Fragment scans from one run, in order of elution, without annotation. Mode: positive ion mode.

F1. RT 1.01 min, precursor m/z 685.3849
- Tall: 226.954,604.335,648.357,683.432
- Medium: 356.918,358.277,424.898,527.205,558.851,617.917

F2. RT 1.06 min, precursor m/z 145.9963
- Tall: 107.000,114.986,116.005
- Medium: 97.994,105.981,115.963,117.003,123.990,134.917,137.002

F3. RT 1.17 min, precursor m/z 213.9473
- Tall: 137.002,146.007
- Medium: 97.995,106.999,116.005,135.053,137.999,147.008,176.009
- Short: 177.005

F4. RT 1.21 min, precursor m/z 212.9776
- Tall: 137.002,146.007
- Medium: 107.000,116.005,176.008
- Short: 97.993,125.010,134.975,135.053,147.005

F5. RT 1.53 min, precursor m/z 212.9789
- Tall: 137.001,146.007
- Medium: 107.000,116.004,135.053,176.007
- Short: 97.994,125.007,134.978,138.000

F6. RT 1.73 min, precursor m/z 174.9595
- Tall: 107.000,116.006,137.002,146.007
- Medium: 97.995
- Short: 107.998,117.003,125.008,147.003,158.119

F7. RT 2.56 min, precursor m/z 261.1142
- Tall: 164.948,174.937,183.097,184.027,184.984,185.970,190.961,197.076,198.974,204.119

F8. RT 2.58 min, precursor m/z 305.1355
- Tall: 136.969,160.980,175.978,193.157,225.087,242.940,244.973,246.861,285.247,303.106

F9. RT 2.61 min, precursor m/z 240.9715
- Tall: 162.974,180.984
- Short: 119.939,122.983,182.985,185.046,198.072,198.998,201.187,239.126

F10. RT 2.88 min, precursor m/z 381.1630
- Tall: 119.084,207.095,211.070,221.073,233.115,249.109,329.169,337.161,379.169,379.206

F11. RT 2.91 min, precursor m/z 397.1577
- Tall: 133.068,195.097,207.099,305.132,351.141,395.204,395.239
- Medium: 179.026,363.177,395.047

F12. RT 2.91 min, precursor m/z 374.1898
- Tall: 117.073,133.100,173.061,206.141,227.078,256.118,275.936,296.102,299.079,342.185

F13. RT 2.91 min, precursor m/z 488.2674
- Tall: 162.092,171.073,172.110,185.086,268.200,299.009,379.924,402.171,449.064,456.054

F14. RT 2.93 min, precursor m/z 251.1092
- Tall: 133.066,154.091,249.106,249.144
- Medium: 118.048,165.098,189.091,233.050,235.127,249.183

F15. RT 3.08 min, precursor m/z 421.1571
- Tall: 191.068,263.088,375.140,387.177
- Medium: 151.036,205.083,219.100,277.104,317.134,388.177

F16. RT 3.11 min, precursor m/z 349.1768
- Tall: 189.084,207.099,262.153,347.180
- Medium: 117.068,155.086,171.117,173.096,261.136,329.175

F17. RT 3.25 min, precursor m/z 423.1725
- Tall: 261.146,389.193
- Medium: 151.038,205.082,223.057,263.088,277.107,301.101,319.152,390.194

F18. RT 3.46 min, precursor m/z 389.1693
- Tall: 191.068,231.099,245.114,343.152
- Medium: 205.083,232.102,246.121,285.147,325.141
- Short: 192.073

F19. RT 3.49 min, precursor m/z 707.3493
- Tall: 365.193
- Medium: 207.099,366.199
- Short: 165.048,217.076,220.101,221.110,247.129,331.188,347.190

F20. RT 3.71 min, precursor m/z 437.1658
- Tall: 119.084,165.055,237.070,261.148,263.134,303.122,361.157,383.188,403.210,435.236

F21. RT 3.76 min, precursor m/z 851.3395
- Tall: 437.193
- Medium: 438.200
- Short: 180.115,195.075,223.031,314.066,439.196,491.832,562.288,846.131

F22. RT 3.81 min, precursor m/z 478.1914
- Tall: 167.058,202.117,207.104,225.089,249.082,287.164,288.161,337.159,460.221,475.235

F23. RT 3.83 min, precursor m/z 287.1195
- Tall: 251.160
- Medium: 269.234,285.107,285.284
- Short: 171.115,182.069,195.091,206.759,211.065,254.029

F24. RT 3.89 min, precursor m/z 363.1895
- Tall: 287.137
- Medium: 221.115,276.170,288.137
- Short: 59.051,189.088,220.101,222.119,250.122,321.138

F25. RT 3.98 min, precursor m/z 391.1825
- Tall: 303.121
- Medium: 231.098,287.160,304.125,357.203
- Short: 151.035,191.067,285.109,286.117,288.165

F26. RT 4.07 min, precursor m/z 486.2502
- Tall: 255.111
- Medium: 257.109
- Short: 91.056,189.009,239.208,256.116,279.093,369.216,412.081,426.272

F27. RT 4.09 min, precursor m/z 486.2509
- Tall: 255.113
- Short: 109.064,216.144,219.136,233.146,252.910,253.179,254.086,256.115,257.109

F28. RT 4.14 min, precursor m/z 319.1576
- Tall: 239.198
- Short: 240.201,241.173,285.124,301.169,317.163,317.210

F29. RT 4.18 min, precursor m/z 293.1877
- Tall: 181.194,245.199,275.194,291.192
- Medium: 211.135,246.152,253.145,258.143,261.897,273.273

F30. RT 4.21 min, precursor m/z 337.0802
- Tall: 239.198
- Medium: 135.117,191.099,215.106,229.057,264.130,267.025,287.033,287.160,289.190

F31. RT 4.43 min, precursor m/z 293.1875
- Tall: 253.096,255.093,291.071
- Medium: 160.133,273.183,275.197,291.194
- Short: 208.900,210.087,214.255

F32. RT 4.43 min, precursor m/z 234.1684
- Tall: 105.034,197.104,215.121
- Medium: 107.086,124.051,127.043,135.115,149.136,159.030,218.120

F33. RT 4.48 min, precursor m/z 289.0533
- Tall: 253.097
- Medium: 255.095
- Short: 254.100

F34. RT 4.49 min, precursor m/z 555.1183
- Tall: 289.074
- Medium: 253.096,291.070
- Short: 217.118,254.100,255.093,290.077,292.075,293.072

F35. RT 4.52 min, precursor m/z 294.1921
- Tall: 255.094,256.097
- Medium: 254.099,292.075
- Short: 149.128,155.119,226.956,234.147,291.077,292.187

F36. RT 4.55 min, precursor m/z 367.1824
- Tall: 253.095,289.074,291.070
- Short: 101.002,166.100,222.119,251.126,254.100,255.097,290.074

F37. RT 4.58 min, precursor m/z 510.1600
- Tall: 239.198,291.070
- Medium: 240.203,255.089,271.194,291.194,292.199,293.068,293.206,398.228

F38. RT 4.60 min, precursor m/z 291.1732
- Tall: 253.097
- Medium: 254.100,255.094,289.074
- Short: 160.161,234.153,237.165,245.199,257.096,262.192

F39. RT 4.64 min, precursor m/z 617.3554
- Tall: 331.185
- Medium: 257.112,313.173,332.189
- Short: 159.039,239.096,245.112,307.153,325.168,523.367

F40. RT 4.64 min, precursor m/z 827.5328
- Tall: 239.096,257.105,275.117,307.158,325.168,343.178,611.380
- Medium: 439.235,507.298,612.383

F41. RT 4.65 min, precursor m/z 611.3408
- Tall: 257.106,275.116,309.202,325.168,343.179
- Medium: 239.095,307.158,326.172,507.296
- Short: 240.095

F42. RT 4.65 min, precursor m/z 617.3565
- Tall: 331.186
- Medium: 257.109,313.176,332.187
- Short: 116.991,145.024,173.056,233.115,245.111,325.168

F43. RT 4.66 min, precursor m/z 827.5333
- Tall: 257.106,275.118,307.158,325.169,611.379
- Medium: 239.095,343.179,439.239,507.295,612.385

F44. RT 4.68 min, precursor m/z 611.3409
- Tall: 239.095,257.106,325.170,343.178
- Medium: 275.117,307.158,326.175,439.236
- Short: 308.157,309.204

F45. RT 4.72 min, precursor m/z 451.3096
- Tall: 433.332
- Medium: 147.115,183.141,239.094,257.104,275.116,307.160,325.167,434.337,435.346

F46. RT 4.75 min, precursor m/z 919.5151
- Tall: 325.166,347.159,433.188,501.245,633.368,634.370,635.368,639.379
- Medium: 343.136,790.002

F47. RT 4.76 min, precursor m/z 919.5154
- Tall: 501.252,633.363
- Medium: 349.157,405.157,433.183,597.346,611.377,634.362,789.971,790.016

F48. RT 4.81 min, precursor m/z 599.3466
- Tall: 309.203,310.205
- Medium: 207.098,311.213,313.176
- Short: 149.095,150.097,208.100,291.196,331.183

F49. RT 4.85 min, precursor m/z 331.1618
- Tall: 229.082
- Medium: 145.027,188.077,206.129,217.082,247.136,287.164,307.156,313.175,315.193

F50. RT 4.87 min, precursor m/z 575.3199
- Tall: 291.193
- Medium: 207.098,309.203
- Short: 253.093,273.164,292.194,310.208

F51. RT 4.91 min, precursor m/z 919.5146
- Tall: 211.059,325.170,331.156,633.366,789.991
- Medium: 347.155,349.167,501.250,611.388,639.383

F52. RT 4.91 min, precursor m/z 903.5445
- Tall: 331.185,617.400
- Medium: 217.082,229.079,313.173,332.188,618.399
- Short: 307.161,326.174,619.400

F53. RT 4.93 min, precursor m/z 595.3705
- Tall: 309.204
- Medium: 207.100,310.206
- Short: 208.102,235.128,311.207

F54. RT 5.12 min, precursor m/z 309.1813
- Tall: 207.100
- Medium: 149.093,235.130
- Short: 138.064,177.124,194.125,208.102,236.134,291.193,307.157

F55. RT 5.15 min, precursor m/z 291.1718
- Tall: 253.096,289.076,289.136
- Medium: 160.135,229.076,241.189,254.102,255.092,275.201,289.287

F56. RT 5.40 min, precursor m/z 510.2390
- Tall: 292.115
- Medium: 122.066,232.093,235.131,276.953,376.212,404.241,492.272,493.283,502.729

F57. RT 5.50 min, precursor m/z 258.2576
- Tall: 173.110,189.162,207.171,209.190,221.225,225.203,256.261,256.316
- Medium: 133.104,191.099

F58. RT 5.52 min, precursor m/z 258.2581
- Tall: 256.265
- Medium: 93.067,135.079,175.008,179.125,187.133,189.160,229.991,240.043,241.077

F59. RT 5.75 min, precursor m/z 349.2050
- Tall: 165.034,213.088,215.013,218.173,239.194,247.969,298.165,341.254,347.218,347.255

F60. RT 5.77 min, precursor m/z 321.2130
- Tall: 190.898,197.090,205.081,207.096,209.170,243.061,247.080,257.251,269.252,303.238

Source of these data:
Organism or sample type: Cyanobacteria
Mass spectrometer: maXis
Study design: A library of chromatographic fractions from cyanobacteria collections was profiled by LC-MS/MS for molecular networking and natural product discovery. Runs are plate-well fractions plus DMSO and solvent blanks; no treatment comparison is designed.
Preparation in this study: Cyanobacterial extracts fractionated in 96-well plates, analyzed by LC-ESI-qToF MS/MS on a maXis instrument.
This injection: method: LC-ESI-qToF MS/MS, maXis
Study: Cyanobacteria
Accession: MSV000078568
